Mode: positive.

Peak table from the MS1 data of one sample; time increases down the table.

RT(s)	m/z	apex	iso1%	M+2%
934	592.578	4.3e1	-	-
934	660.636	3.0e1	-	-
934	672.642	2.5e1	-	-
934	674.650	2.3e1	-	-
934	114.020	2.0e1	-	-
934	518.465	2.0e1	-	-
934	486.502	9.3e0	-	-
934	574.530	3.3e1	-	-
934	582.597	2.7e1	-	-
934	649.643	1.9e1	-	-
934	509.485	1.8e1	-	-
934	117.960	1.7e1	-	-
934	102.127	1.7e1	-	-
934	640.668	1.6e1	-	-
934	704.711	1.6e1	-	-
934	167.990	1.6e1	-	-
934	531.371	8.7e0	-	-
935	548.514	4.2e1	-	-
935	568.576	4.1e1	-	-
935	284.918	3.5e1	-	-
935	630.591	2.9e1	-	-
935	101.509	2.5e1	-	-
935	546.516	2.4e1	-	-
935	581.574	3.4e1	-	-
935	542.572	1.7e1	-	-
935	637.658	1.6e1	-	-
935	472.493	1.2e1	-	-
935	715.673	1.0e1	-	-
936	575.533	1.7e1	-	-
936	286.909	1.6e1	-	-
936	490.424	1.1e1	-	-
936	639.155	8.1e0	-	-
936	616.587	3.1e1	-	-
936	561.520	1.3e1	-	-
936	450.403	9.1e0	-	-
936	236.168	6.1e0	-	-
937	567.570	3.4e1	-	-
937	146.985	2.7e1	-	-
937	165.991	2.1e1	-	-
937	514.520	1.5e1	-	-
937	636.640	4.4e1	-	-
937	554.575	3.8e1	-	-
937	602.574	3.2e1	-	-
937	660.653	3.0e1	-	-
937	628.572	2.3e1	-	-
937	659.620	2.0e1	-	-
937	138.983	1.8e1	-	-
937	541.556	1.8e1	-	-
938	115.969	2.5e1	-	-
938	603.557	2.3e1	-	-
938	544.495	1.5e1	-	-
938	698.646	9.1e0	-	-
938	632.607	3.3e1	-	-
938	605.583	3.0e1	-	-
938	678.688	1.9e1	-	-
938	531.456	9.1e0	-	-
939	537.523	2.7e1	-	-
939	549.518	2.6e1	-	-
939	142.991	2.5e1	-	-
939	589.560	1.9e1	-	-
939	138.977	1.8e1	-	-
939	726.673	1.7e1	-	-
939	587.541	1.6e1	-	-
939	466.438	1.5e1	-	-
939	629.580	1.5e1	-	-
939	687.657	1.4e1	-	-
939	486.495	1.2e1	-	-
939	740.703	1.1e1	-	-
939	637.338	9.1e0	-	-
939	568.583	3.9e1	-	-
939	664.672	3.8e1	-	-
939	586.526	2.5e1	-	-
939	102.132	2.1e1	-	-
939	244.885	1.6e1	-	-
939	124.970	1.1e1	-	-
939	170.101	7.6e0	-	-
940	576.553	4.4e1	-	-
940	616.577	3.2e1	-	-
940	626.544	9.5e0	-	-
940	716.190	9.1e0	-	-
940	534.507	3.4e1	-	-
940	407.334	3.1e1	-	-
940	630.602	2.6e1	-	-
940	599.525	7.1e0	-	-
941	524.518	3.7e1	-	-
941	670.628	1.7e1	-	-
941	638.654	3.7e1	-	-
941	619.597	2.7e1	-	-
941	642.604	2.2e1	-	-
941	631.595	1.8e1	-	-
941	542.547	1.7e1	-	-
941	273.172	1.5e1	-	-
941	744.755	8.1e0	-	-
942	538.534	4.6e1	-	-
942	562.530	3.9e1	-	-
942	186.988	3.1e1	-	-
942	644.603	2.4e1	-	-
942	453.791	1.9e1	-	-
942	600.537	1.8e1	-	-
942	679.690	1.2e1	-	-
942	620.607	4.6e1	-	-
942	662.663	3.0e1	-	-
943	582.588	3.6e1	-	-
943	549.527	2.3e1	-	-
943	484.486	2.1e1	-	-
943	686.640	2.0e1	-	-
943	758.728	1.5e1	-	-
943	585.509	1.4e1	-	-
943	485.467	9.1e0	-	-
943	510.498	3.9e1	-	-
943	512.516	2.8e1	-	-
943	688.676	2.7e1	-	-
943	525.517	2.1e1	-	-
943	927.257	1.9e1	-	-
943	843.489	1.1e1	-	-
944	634.622	4.3e1	-	-
944	510.507	4.1e1	39	-
944	609.610	3.3e1	-	-
944	662.651	3.2e1	-	-
944	607.600	2.8e1	-	-
944	601.550	2.0e1	-	-
944	787.533	1.5e1	-	-
944	533.488	1.2e1	-	-
944	581.589	3.0e1	-	-
944	596.614	2.9e1	-	-
944	677.662	1.9e1	-	-
944	516.461	1.1e1	-	-
945	618.603	4.1e1	58	-
945	567.578	2.9e1	-	-
945	629.591	1.6e1	-	-
945	513.518	1.4e1	-	-
945	186.982	2.7e1	-	-
945	587.541	1.9e1	-	-
945	715.202	1.8e1	-	-
945	693.690	1.0e1	-	-
945	391.296	9.0e0	-	-
946	636.640	4.4e1	-	-
946	223.993	3.4e1	-	-
946	553.563	3.4e1	-	-
946	593.585	3.2e1	-	-
946	494.478	1.9e1	-	-
946	684.629	1.9e1	-	-
946	101.963	8.1e0	-	-
946	393.302	8.1e0	-	-
946	569.475	5.8e0	-	-
946	606.588	4.6e1	-	-
946	110.018	1.5e1	-	-
946	927.238	1.3e1	-	-
946	301.144	1.1e1	-	-
947	115.966	1.9e1	-	-
947	841.535	1.8e1	-	-
947	136.027	1.4e1	-	-
947	145.959	3.0e1	-	-
947	579.568	2.8e1	-	-
947	146.984	2.7e1	-	-
947	659.618	1.9e1	-	-
947	142.997	1.8e1	-	-
947	396.227	1.3e1	-	-
947	559.497	1.1e1	-	-
947	100.967	1.0e1	-	-
947	505.453	1.0e1	-	-
948	614.543	4.0e1	-	-
948	610.628	3.4e1	-	-
948	702.671	3.2e1	-	-
948	706.712	2.0e1	-	-
948	631.601	1.9e1	-	-
948	561.514	1.5e1	-	-
948	687.650	1.4e1	-	-
948	708.752	1.2e1	-	-
948	543.582	1.2e1	-	-
948	568.586	4.5e1	-	-
948	616.578	3.7e1	-	-
948	637.645	3.1e1	-	-
948	444.455	8.1e0	-	-
949	638.659	3.4e1	-	-
949	577.553	3.1e1	-	-
949	528.553	2.0e1	-	-
949	531.389	1.3e1	-	-
949	149.028	1.1e1	-	-
949	621.620	2.5e1	-	-
949	560.518	2.3e1	-	-
949	484.486	2.2e1	-	-
949	586.538	2.0e1	-	-
949	640.662	2.0e1	-	-
949	113.967	1.2e1	-	-
950	583.613	2.1e1	-	-
950	443.337	1.6e1	-	-
950	102.088	9.1e0	-	-
950	117.962	8.1e0	-	-
950	522.503	3.9e1	-	-
950	579.556	3.5e1	-	-
950	553.549	3.4e1	-	-
950	635.636	2.4e1	-	-
950	617.587	2.0e1	-	-
950	482.460	1.7e1	-	-
951	141.988	4.3e1	-	-
951	660.644	4.3e1	-	-
951	523.500	2.2e1	-	-
951	102.128	2.0e1	-	-
951	677.652	1.8e1	-	-
